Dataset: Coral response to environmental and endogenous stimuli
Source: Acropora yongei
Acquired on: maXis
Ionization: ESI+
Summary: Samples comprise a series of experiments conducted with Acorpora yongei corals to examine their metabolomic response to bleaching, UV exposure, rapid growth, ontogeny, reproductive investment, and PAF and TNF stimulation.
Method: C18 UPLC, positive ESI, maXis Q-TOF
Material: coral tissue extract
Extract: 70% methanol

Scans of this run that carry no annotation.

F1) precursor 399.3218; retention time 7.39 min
#Peak m/z	rel. int.
105.0660	753
107.9662	835
109.0982	698
135.1178	684
149.0965	711
150.1263	890
151.1473	753
189.0251	684
191.1069	999
193.0763	726
196.0772	711
283.1075	807
290.8922	698
296.0573	711

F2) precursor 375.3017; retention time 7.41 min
#Peak m/z	rel. int.
121.1013	182
123.0788	540
131.0822	169
135.0791	284
135.1265	190
137.0917	166
147.0837	179
168.1448	169
177.1245	264
179.1414	999
180.1465	290
191.1451	169
205.1673	174
319.2198	166

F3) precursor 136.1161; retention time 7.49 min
#Peak m/z	rel. int.
105.0575	139
106.0650	272
107.0681	291
118.0661	179
120.0793	339
121.0861	999
122.0951	145
122.9553	67
134.0963	176

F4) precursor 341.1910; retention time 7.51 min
#Peak m/z	rel. int.
93.0688	510
104.9996	690
105.0676	519
111.9851	554
129.9875	510
166.0246	607
180.0925	510
184.0448	500
205.0508	465
211.0619	475
233.0807	460
249.0789	460
251.0932	999
264.1019	475

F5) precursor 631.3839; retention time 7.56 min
#Peak m/z	rel. int.
121.1001	328
125.0932	346
149.0951	439
163.1097	325
171.1187	382
173.1317	387
209.1325	331
211.1463	999
212.1500	406
223.1472	668
237.1616	377
238.1679	443
319.2006	671
553.3229	476

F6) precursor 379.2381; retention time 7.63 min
#Peak m/z	rel. int.
121.1023	282
123.0818	146
133.1053	149
137.1008	184
165.1570	156
178.9693	197
179.1440	999
180.1439	210
193.1576	156
205.9236	141
207.1397	184
251.2042	149
266.1376	143
278.9270	146

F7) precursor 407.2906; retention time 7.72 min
#Peak m/z	rel. int.
121.0365	184
135.0802	207
150.0187	204
169.0958	181
205.0760	175
270.9084	242
274.9228	188
281.1749	297
295.1494	999
296.1541	317
301.1982	226
306.2516	171
319.2770	204
347.2606	184

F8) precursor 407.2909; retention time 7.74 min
#Peak m/z	rel. int.
105.0615	559
114.0588	539
119.0889	509
149.0206	999
177.1231	549
178.0806	509
203.1251	569
207.1442	509
281.1765	679
291.1762	609
295.1467	569
302.9651	529
304.0642	649
349.1501	669

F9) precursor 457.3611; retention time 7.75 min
#Peak m/z	rel. int.
195.1273	569
211.0898	801
220.1161	662
241.0782	534
259.2054	523
285.1560	476
295.1972	604
301.0698	511
313.2030	999
343.8784	523
386.8887	767
399.2461	488
401.3047	488
427.2750	523

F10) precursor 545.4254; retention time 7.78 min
#Peak m/z	rel. int.
207.1559	717
215.0583	717
254.1394	756
292.8873	563
302.2419	768
313.1684	999
329.1921	679
336.2308	576
347.1564	871
363.2956	602
387.2103	602
457.3781	730
488.3207	691
499.2260	807

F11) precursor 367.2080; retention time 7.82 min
#Peak m/z	rel. int.
105.0661	762
107.0856	668
117.0732	553
133.1002	632
159.1211	632
191.0330	661
191.0693	582
192.0427	676
197.0482	683
210.0541	999
219.0647	704
237.0758	596
255.0905	834
267.0912	561

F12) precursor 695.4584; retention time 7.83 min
#Peak m/z	rel. int.
211.0029	48
294.1346	47
351.2141	66
367.0866	53
367.1920	999
368.1969	337
369.2032	54
373.2128	75
385.1999	136
407.3349	53
408.2110	53
409.1524	55
549.1497	50
609.1209	54

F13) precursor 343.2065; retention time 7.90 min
#Peak m/z	rel. int.
95.0863	379
97.9665	620
105.0721	391
145.0443	415
175.0511	421
177.0178	367
193.0518	554
195.0335	385
211.0655	421
219.1053	415
241.0698	740
283.1744	409
290.1119	379
341.4028	999

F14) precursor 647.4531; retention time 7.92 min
#Peak m/z	rel. int.
133.0844	198
155.0821	171
169.0128	158
180.0756	161
191.0679	161
236.1445	168
313.2037	183
315.2251	210
320.0169	161
343.1956	999
361.2101	469
551.3498	204
585.4561	174
632.2313	161

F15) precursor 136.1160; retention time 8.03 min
#Peak m/z	rel. int.
105.0503	200
106.0666	252
106.8583	104
107.0683	114
108.0797	151
120.0800	880
121.0867	999
121.1416	62
122.0835	141
134.0956	220
136.1122	495

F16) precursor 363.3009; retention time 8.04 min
#Peak m/z	rel. int.
95.0874	55
106.0739	51
108.0673	49
109.0629	64
110.0981	50
119.0877	103
122.1030	56
123.0798	247
123.1145	57
135.0799	77
179.1419	999
180.1454	93
194.1698	52
307.2300	59

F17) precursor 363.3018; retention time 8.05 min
#Peak m/z	rel. int.
105.0676	63
107.0824	112
109.0621	111
109.0981	92
123.0794	311
133.0988	58
137.0924	45
149.0959	75
149.1316	55
159.1102	44
179.1420	999
180.1474	284
193.1589	79
307.2354	84

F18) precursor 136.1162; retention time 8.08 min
#Peak m/z	rel. int.
93.0669	167
94.0583	50
95.0860	141
103.0563	209
106.0624	464
107.0640	123
107.0805	129
117.0583	167
118.0639	165
120.0797	673
121.0878	999
121.1349	68
122.0886	170
134.1000	267

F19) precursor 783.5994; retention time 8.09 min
#Peak m/z	rel. int.
150.1355	145
213.1043	126
269.1454	113
362.8859	118
385.2669	105
403.2813	999
404.2881	419
405.2922	220
407.2738	116
409.2940	109
429.2852	116
548.7961	118
602.8021	124
603.8336	128

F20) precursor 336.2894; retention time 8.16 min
#Peak m/z	rel. int.
131.0075	652
149.0158	556
165.0906	408
178.1348	712
187.1360	791
190.9969	487
194.0898	443
196.1417	634
199.1350	521
205.1436	999
223.0557	669
224.1568	669
279.1999	504
312.7433	426

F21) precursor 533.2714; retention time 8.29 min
#Peak m/z	rel. int.
123.0413	67
281.0939	64
322.1416	63
364.1186	74
473.2911	92
477.2453	67
477.4002	66
491.2575	134
493.3152	64
505.2580	63
515.2421	999
516.2503	224
517.2498	85
518.2469	63

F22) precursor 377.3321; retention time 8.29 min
#Peak m/z	rel. int.
95.0820	140
107.0869	145
109.0978	151
117.0711	165
123.0761	147
124.1187	140
135.0798	138
157.1014	999
158.1019	316
179.1436	439
212.1517	158
227.1813	276
313.2031	197
377.3266	190

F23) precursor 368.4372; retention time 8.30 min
#Peak m/z	rel. int.
109.1019	917
121.0997	344
143.1039	786
197.0390	458
224.0992	835
237.1145	999
264.9691	655
280.1671	606
307.3523	278
308.9419	590
309.0678	671
311.1882	704
313.1432	802
324.3314	475

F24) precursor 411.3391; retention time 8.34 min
#Peak m/z	rel. int.
107.0841	273
135.0775	855
161.0925	394
173.0995	418
175.1106	313
187.1151	434
191.1061	584
199.1120	343
213.1247	311
227.1416	372
297.2136	292
309.2199	270
353.2814	999
354.2860	324

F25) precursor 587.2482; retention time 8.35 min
#Peak m/z	rel. int.
166.0838	239
185.0853	274
209.0765	261
251.1626	248
320.9216	274
359.1236	265
412.2749	296
465.2043	239
482.2069	269
483.2199	393
511.2110	999
512.2179	393
527.2021	380
543.2299	327

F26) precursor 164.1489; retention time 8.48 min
#Peak m/z	rel. int.
105.0557	196
120.0811	123
121.0893	140
122.0768	160
134.0953	999
135.0665	101
135.1031	778
136.1024	152
147.0863	101
148.1121	275
149.1176	126
153.9346	76

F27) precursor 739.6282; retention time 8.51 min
#Peak m/z	rel. int.
107.9662	37
135.0018	37
262.9218	34
330.9067	43
380.2951	39
381.2974	999
381.3693	33
381.3981	37
382.3018	305
383.3049	107
384.2836	41
420.8914	39
451.1313	41
722.4570	38

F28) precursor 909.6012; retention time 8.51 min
#Peak m/z	rel. int.
294.9317	775
328.9150	790
426.2282	746
459.2960	999
459.3053	850
460.2994	671
461.3162	790
515.9872	790
519.8869	775
548.8584	731
553.2499	686
571.3523	850
609.1826	775
776.9288	686

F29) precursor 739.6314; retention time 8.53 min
#Peak m/z	rel. int.
120.0885	79
158.9707	82
243.9462	80
270.9715	90
311.9382	82
351.1778	83
381.2981	999
381.3530	85
381.4438	79
382.3047	225
383.1341	88
413.2712	97
429.2499	88
669.9658	90

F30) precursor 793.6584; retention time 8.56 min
#Peak m/z	rel. int.
184.0692	107
243.9428	100
255.1912	98
309.1951	85
381.2959	999
382.2979	198
382.7519	85
384.2446	87
385.2283	111
435.3262	91
436.3207	83
519.3787	93
563.8372	107
707.5302	100

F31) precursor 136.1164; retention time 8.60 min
#Peak m/z	rel. int.
91.0508	140
103.0521	122
105.0538	116
106.0629	318
107.0752	135
108.0738	125
116.9297	105
118.0660	241
120.0808	393
121.0885	999
122.0923	127
133.0917	131
134.0965	297
136.1124	464

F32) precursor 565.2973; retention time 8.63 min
#Peak m/z	rel. int.
107.9690	394
159.0007	303
195.0950	309
205.0852	315
206.9018	333
226.9513	999
253.0945	515
265.1553	339
275.9310	400
333.2863	327
347.8813	394
407.3092	321
503.4121	345
547.2518	527

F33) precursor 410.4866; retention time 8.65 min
#Peak m/z	rel. int.
97.0998	984
109.0984	796
123.0376	828
135.1106	796
147.1179	812
186.2250	734
203.1091	781
215.1846	765
228.8926	734
229.1577	749
323.1193	749
339.2311	921
359.3061	984
408.2134	999

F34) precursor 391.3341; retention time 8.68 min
#Peak m/z	rel. int.
95.0845	348
107.0840	345
123.0782	540
133.1056	172
135.0714	176
149.0214	176
161.1385	176
179.1429	999
179.1854	185
205.2021	208
303.2292	182
316.0714	179
335.2552	221
359.2871	394

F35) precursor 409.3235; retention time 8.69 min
#Peak m/z	rel. int.
97.0978	158
105.0663	188
107.0846	227
121.1020	216
162.0669	153
173.0947	152
177.0882	169
189.0914	999
203.1051	138
204.1053	129
241.1660	123
243.1356	129
311.1964	148
325.2126	193

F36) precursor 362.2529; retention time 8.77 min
#Peak m/z	rel. int.
109.0627	743
117.0650	666
122.9776	444
123.0791	621
145.0872	544
149.0230	999
151.0345	511
158.9677	644
227.9625	300
232.0522	610
233.0568	755
261.1416	522
347.1679	544
358.0876	255

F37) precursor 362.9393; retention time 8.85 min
#Peak m/z	rel. int.
149.0279	277
150.0257	255
158.9633	999
181.1318	141
200.9498	194
218.1129	264
226.9536	304
230.0643	242
259.2054	229
290.1550	158
297.1084	154
303.1418	128
303.1661	229
361.2398	229

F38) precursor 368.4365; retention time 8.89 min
#Peak m/z	rel. int.
129.0586	999
184.8853	964
279.1563	741
319.1848	551
324.3397	793
325.3224	775
353.1901	654
365.1839	534
366.2877	741

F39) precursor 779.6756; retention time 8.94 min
#Peak m/z	rel. int.
196.0037	155
216.0686	161
269.9681	155
365.2975	986
366.3021	253
367.3167	999
368.3213	482
374.8482	134
375.2761	134
399.2812	166
431.1293	150
434.3128	145
463.2778	134
494.4026	150

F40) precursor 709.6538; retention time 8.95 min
#Peak m/z	rel. int.
134.9986	39
184.8871	35
291.2536	37
350.9775	37
365.3006	658
366.3033	204
367.2567	62
367.3151	999
368.3203	311
369.3203	34
381.3118	34
385.2220	32
450.4820	35
598.3083	42

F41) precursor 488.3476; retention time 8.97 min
#Peak m/z	rel. int.
144.0719	984
188.1077	857
200.9549	872
203.9253	809
226.9502	984
235.9686	952
254.1353	841
299.1074	809
365.3113	793
407.2017	809
408.2063	999
434.0015	825
440.3305	841
486.3357	825

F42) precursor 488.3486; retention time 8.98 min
#Peak m/z	rel. int.
158.9646	724
200.9476	749
216.0308	524
216.9268	661
217.9393	999
218.9070	612
249.1508	549
294.9304	487
331.2347	537
335.1617	562
352.0042	761
353.2636	549
421.1508	562
437.2754	724

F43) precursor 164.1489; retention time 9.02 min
#Peak m/z	rel. int.
92.0463	126
108.0816	139
120.0788	118
121.0888	176
133.0796	184
134.0953	999
135.1017	948
136.1079	176
137.1371	126
146.0907	124
148.0723	111
148.1106	152
149.1185	386
150.1257	107

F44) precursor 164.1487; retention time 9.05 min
#Peak m/z	rel. int.
107.0694	157
115.0538	170
120.0798	324
121.0843	182
131.0763	133
133.0867	218
134.0952	730
135.1035	999
136.1072	124
146.0957	106
147.0966	160
148.1094	133
149.1205	300
150.1259	212

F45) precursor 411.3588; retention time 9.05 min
#Peak m/z	rel. int.
135.1079	599
150.1254	999
170.9590	341
283.1605	366
329.2429	341
351.2102	441
352.1863	333
364.2675	466
364.3853	241
367.1600	350
371.1520	258
374.3334	408

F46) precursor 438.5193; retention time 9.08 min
#Peak m/z	rel. int.
107.9669	999
175.1134	562
186.2245	517
214.2535	402
235.1302	410
239.0834	491
239.1172	455
251.1217	482
253.1346	633
262.0233	402
263.1392	785
279.1459	428
377.1570	473
401.2852	526

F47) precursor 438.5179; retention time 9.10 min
#Peak m/z	rel. int.
110.0662	880
133.0264	863
184.9032	897
193.0777	914
214.2468	999
222.9115	762
237.0618	948
242.2841	694
243.2826	762
270.3145	999
281.1166	914
341.1408	762
350.1687	863
424.3456	914

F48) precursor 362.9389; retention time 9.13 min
#Peak m/z	rel. int.
109.0977	232
149.0180	232
150.1303	277
158.9659	999
195.0992	257
233.0651	228
235.1601	208
245.2301	188
261.1182	262
294.9301	223
305.1370	232
307.1497	218
344.2323	317
346.2698	272

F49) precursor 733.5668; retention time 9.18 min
#Peak m/z	rel. int.
200.9523	691
249.1538	346
260.9413	358
310.9247	433
327.9575	383
333.2696	352
379.3181	509
393.2999	999
395.2943	377
422.9577	402
446.9102	377
459.8830	465
545.2714	352
716.5118	371

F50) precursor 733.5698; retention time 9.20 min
#Peak m/z	rel. int.
158.1006	165
158.9672	118
198.8624	120
226.9477	336
363.2505	110
375.3161	122
391.2903	120
393.2194	120
393.2987	999
394.3001	508
395.3019	214
397.2811	113
514.7892	120
722.8305	125

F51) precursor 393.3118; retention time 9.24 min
#Peak m/z	rel. int.
107.9656	103
149.0217	999
150.0251	199
167.0311	108
169.0439	103
179.1469	119
210.9911	117
247.1317	128
265.1827	112
281.1708	238
289.1722	112
310.0970	110
364.3347	103
391.2021	133

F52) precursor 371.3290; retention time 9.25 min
#Peak m/z	rel. int.
101.0569	999
102.0624	269
111.0421	923
112.0484	206
129.0524	790
147.0693	212
149.0131	143
176.0702	169
196.1040	193
262.8964	149
324.3205	143
325.3282	156
329.2381	226
369.4333	236

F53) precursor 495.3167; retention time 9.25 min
#Peak m/z	rel. int.
128.9540	759
136.9272	533
158.9633	999
165.0846	906
193.0863	599
203.0255	693
220.9314	626
225.0444	533
226.9472	533
353.1474	546
405.1925	666
413.2725	640
417.2388	706
438.9247	560

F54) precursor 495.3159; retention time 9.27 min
#Peak m/z	rel. int.
157.1010	671
158.9604	999
163.0737	765
184.8931	687
194.0864	655
195.0747	733
203.0261	921
237.1088	671
247.9308	843
249.1481	827
270.2861	796
289.8943	687
436.2323	968
493.2542	874

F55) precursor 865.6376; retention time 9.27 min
#Peak m/z	rel. int.
158.9619	191
226.9496	291
260.9324	194
294.9448	264
370.9133	184
388.8803	212
393.2920	565
394.2971	381
413.2671	500
414.2664	340
495.3050	999
496.2971	833
497.3078	274
672.8715	191

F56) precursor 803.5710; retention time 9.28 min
#Peak m/z	rel. int.
158.9674	148
200.9556	284
226.9437	264
260.9677	145
302.1381	153
378.9076	148
379.9371	150
389.2296	170
393.3087	250
413.2632	999
414.2765	352
415.2787	318
431.3412	176
460.8449	170

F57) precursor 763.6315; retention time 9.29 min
#Peak m/z	rel. int.
107.9680	54
200.9474	54
208.9473	54
226.9510	91
254.9111	71
268.9466	62
270.9706	63
291.2278	60
393.0676	55
393.2966	999
394.3001	374
395.3066	114
422.9387	59
429.2362	66

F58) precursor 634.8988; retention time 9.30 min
#Peak m/z	rel. int.
90.9822	149
158.9650	368
200.9502	278
226.8731	146
226.9502	999
291.2278	160
294.9278	140
294.9517	213
343.8828	146
362.8484	180
430.9036	188
431.9081	132
435.7756	138
449.2810	129

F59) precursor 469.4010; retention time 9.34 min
#Peak m/z	rel. int.
107.0434	424
128.9543	556
177.9612	424
200.9499	999
202.9777	424
240.8620	594
258.0948	452
259.0485	518
283.1433	358
288.8344	330
369.2675	396
437.9379	659
465.3672	462
466.5013	377

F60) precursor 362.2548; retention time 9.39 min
#Peak m/z	rel. int.
109.0959	999
174.1195	900
176.9805	770
195.9960	557
208.8092	491
229.0184	917
230.0526	606
277.1347	737
333.2453	737
349.2140	639

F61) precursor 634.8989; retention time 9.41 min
#Peak m/z	rel. int.
158.9620	412
226.9495	999
263.1159	150
277.1636	150
294.9364	452
362.9211	614
380.3437	165
381.3146	156
394.3181	150
471.8588	174
473.4596	153
523.8395	174
632.5047	144
633.3308	156

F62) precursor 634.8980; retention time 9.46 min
#Peak m/z	rel. int.
125.0563	145
158.9653	294
200.9527	121
218.9190	112
226.9508	999
243.9423	110
280.8940	224
292.8972	136
294.9430	108
364.9739	114
408.2638	114
442.7866	116
567.8498	108
585.4602	145

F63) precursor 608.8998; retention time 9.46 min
#Peak m/z	rel. int.
158.9609	219
200.9512	999
201.0881	151
209.0793	145
255.2321	148
265.9650	157
280.2640	163
300.1383	201
336.9232	296
393.3235	195
408.2517	151
502.8427	171
547.5007	180
555.8256	180

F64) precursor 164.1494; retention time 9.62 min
#Peak m/z	rel. int.
102.0443	75
106.0638	60
107.0561	68
107.0724	68
108.0778	60
120.0790	372
121.0889	62
130.0713	67
134.0969	845
135.1040	999
136.1052	200
137.1678	58
148.1114	201
149.1191	212

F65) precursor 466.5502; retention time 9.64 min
#Peak m/z	rel. int.
111.1197	597
226.9482	818
242.2859	860
261.0808	902
265.9720	818
297.0852	694
302.8760	721
313.1831	625
323.2188	638
328.2365	666
407.2842	999
447.2674	749
461.0509	625
464.2915	638

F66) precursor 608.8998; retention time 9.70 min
#Peak m/z	rel. int.
134.9975	122
159.9634	129
193.0878	152
200.9541	999
209.0546	152
236.1242	142
252.8700	142
267.1263	134
294.9392	127
336.7983	132
336.9255	256
360.8889	139
370.1995	152
453.8588	154

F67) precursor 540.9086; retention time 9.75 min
#Peak m/z	rel. int.
101.0930	119
123.0411	102
124.8980	132
132.9898	110
158.9644	106
200.9501	999
237.1080	132
250.8749	97
288.2928	134
311.9324	136
331.8503	134
357.1790	123
409.2606	121
538.5922	125

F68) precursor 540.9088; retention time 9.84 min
#Peak m/z	rel. int.
129.9861	169
134.9912	202
136.0059	155
200.9520	999
201.9627	158
242.9406	205
252.8669	152
268.9314	169
286.3082	202
307.2077	166
458.3075	155
466.8638	196
537.5819	166
538.5839	266

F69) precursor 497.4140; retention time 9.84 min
#Peak m/z	rel. int.
90.9777	406
156.1336	142
158.9625	999
204.1691	150
226.9468	195
227.9487	147
229.2184	159
231.0631	142
325.2155	142
348.1930	147
367.9088	147
384.2019	136
494.3741	128
495.2751	164

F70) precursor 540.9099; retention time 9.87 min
#Peak m/z	rel. int.
133.0057	170
200.9500	999
226.9524	350
227.9823	182
268.9255	230
274.1298	155
319.9334	155
336.9236	455
414.2838	188
430.9301	185
455.1782	159
538.5826	281
539.2933	182
539.3539	260

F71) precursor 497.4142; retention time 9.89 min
#Peak m/z	rel. int.
90.9724	254
147.0808	112
158.9610	999
159.9698	110
168.0255	108
197.0752	119
226.9496	584
271.2417	116
318.8706	110
345.2560	125
372.1906	131
413.2646	121
494.5688	125
495.2972	108

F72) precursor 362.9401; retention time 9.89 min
#Peak m/z	rel. int.
90.9743	743
107.0803	296
114.1118	454
158.9626	999
160.9278	381
191.1306	388
226.9533	375
230.0609	197
232.0636	256
242.0585	559
261.1936	348
344.2361	250
361.0601	217
361.1396	263

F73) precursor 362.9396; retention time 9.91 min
#Peak m/z	rel. int.
90.9790	604
109.0565	255
136.8182	255
137.0558	185
158.9626	999
175.0320	180
226.9505	230
229.9531	290
230.0647	170
240.0570	205
331.2901	180
338.1863	170
346.1971	155
361.2467	125

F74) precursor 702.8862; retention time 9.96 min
#Peak m/z	rel. int.
158.9642	220
175.0345	165
192.9127	157
226.9509	999
227.9443	151
294.9417	380
295.9470	154
327.1516	183
362.9290	274
394.2361	159
430.9183	223
557.8784	162
603.3939	157
639.8451	173

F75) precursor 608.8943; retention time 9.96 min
#Peak m/z	rel. int.
107.9700	129
134.9945	127
158.9640	119
200.9508	999
208.9414	127
249.1545	107
268.9431	146
336.9338	150
337.9299	121
339.1639	121
359.8708	121
428.7990	115
553.4920	162
605.4293	129

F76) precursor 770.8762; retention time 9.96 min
#Peak m/z	rel. int.
134.0182	158
158.9636	155
175.9546	153
226.9505	999
294.9374	272
296.9921	158
362.9253	677
383.3586	153
393.3041	144
397.1538	144
400.2295	203
430.9052	394
487.8107	155
585.4551	153

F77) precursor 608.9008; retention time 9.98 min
#Peak m/z	rel. int.
197.9770	89
200.9517	999
201.9535	101
223.2105	97
226.9512	191
238.1773	89
265.9705	99
292.8542	109
322.2505	91
336.9289	139
378.2026	104
404.9307	123
457.1329	87
472.8911	116

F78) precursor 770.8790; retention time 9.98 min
#Peak m/z	rel. int.
175.0271	167
190.9255	162
200.9563	202
226.9507	999
228.9493	162
294.9395	309
362.9212	271
395.3011	167
430.9113	303
437.8773	312
479.2090	153
609.8219	159
620.8257	159
651.8643	225

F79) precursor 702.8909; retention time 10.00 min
#Peak m/z	rel. int.
158.9613	320
226.9517	999
227.9623	119
228.9585	138
243.9427	121
323.1331	108
362.9323	136
401.0748	112
413.2625	121
425.1440	141
476.4633	136
500.4729	110
682.7799	134
700.5648	112

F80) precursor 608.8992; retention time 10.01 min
#Peak m/z	rel. int.
158.9642	73
200.9521	999
226.9516	131
228.9525	75
242.9614	81
255.0672	68
268.9420	83
270.9698	100
336.9288	280
337.8611	71
344.9618	81
402.9463	73
491.4404	67
539.8549	72

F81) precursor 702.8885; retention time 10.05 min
#Peak m/z	rel. int.
158.9623	156
200.9545	128
226.9518	999
227.9486	144
265.9767	130
294.9418	418
334.0686	123
362.9324	430
366.9179	130
430.8963	163
514.8864	128
553.1628	130
566.9007	120
669.4572	130

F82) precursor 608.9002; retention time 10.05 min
#Peak m/z	rel. int.
158.9673	76
184.8915	86
200.9538	999
226.9527	88
230.9300	76
331.2192	113
333.9704	117
336.9212	117
378.9315	82
430.8314	86
546.4431	111
559.5516	101
605.9127	119
607.3945	100

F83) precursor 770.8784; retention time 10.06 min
#Peak m/z	rel. int.
158.9615	210
216.9256	127
226.9530	999
294.9369	285
295.9452	165
362.8540	140
362.9258	230
362.9315	265
363.9262	147
566.8912	132
706.8286	142
734.8205	130
738.9912	137
767.4854	132

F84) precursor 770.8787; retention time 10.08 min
#Peak m/z	rel. int.
158.9639	476
226.9536	999
233.0753	134
243.9289	134
294.9360	260
295.9407	129
328.9004	127
336.9245	127
337.1700	167
362.9247	521
407.2643	153
430.9109	165
437.1857	143
553.3761	136

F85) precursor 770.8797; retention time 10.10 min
#Peak m/z	rel. int.
129.9888	199
150.1253	199
158.9571	209
200.9521	228
226.9501	999
227.9523	186
242.9297	222
243.9457	235
294.9393	370
311.9394	218
346.1769	173
362.9239	450
478.8571	196
532.8047	177

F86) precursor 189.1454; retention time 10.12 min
#Peak m/z	rel. int.
101.9592	122
105.0570	118
107.0883	106
121.0862	106
129.9706	104
130.0432	133
134.0954	999
135.1026	128
149.1167	342
150.1203	167
158.0947	118
159.0972	96
171.0856	94
174.1291	100

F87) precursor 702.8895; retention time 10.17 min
#Peak m/z	rel. int.
217.0815	118
226.9489	999
227.9537	153
263.1895	140
280.8895	129
294.9338	184
296.8636	125
333.2688	125
334.2432	118
350.8912	142
362.9268	219
379.9081	157
430.9213	170
562.8267	135

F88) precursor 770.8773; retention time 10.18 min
#Peak m/z	rel. int.
107.9633	113
129.9818	115
158.9651	244
216.9132	129
226.9490	999
262.1412	111
265.9669	129
293.8777	143
294.9332	405
352.8810	145
362.9246	205
491.7500	111
502.8584	113
518.8080	113

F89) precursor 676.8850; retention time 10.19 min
#Peak m/z	rel. int.
135.0010	125
147.0372	144
200.9512	999
201.9577	128
224.0929	128
226.9526	234
255.0880	144
265.9706	211
336.9269	237
337.9360	137
436.8754	123
613.5457	135
655.8851	135
674.4189	130

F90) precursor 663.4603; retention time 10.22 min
#Peak m/z	rel. int.
172.1108	833
200.9555	791
226.9494	777
265.9746	791
294.9492	902
324.9449	791
325.1889	805
383.3622	805
394.9751	833
532.4711	736
557.5161	722
628.4282	888
642.5811	999
661.3519	944

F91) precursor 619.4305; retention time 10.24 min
#Peak m/z	rel. int.
142.9521	912
226.9506	941
320.1597	753
327.0728	753
335.2285	970
347.2014	854
348.8809	811
354.8901	840
384.3651	782
485.1206	753
551.2289	767
558.4481	782
600.8845	840
617.4546	999
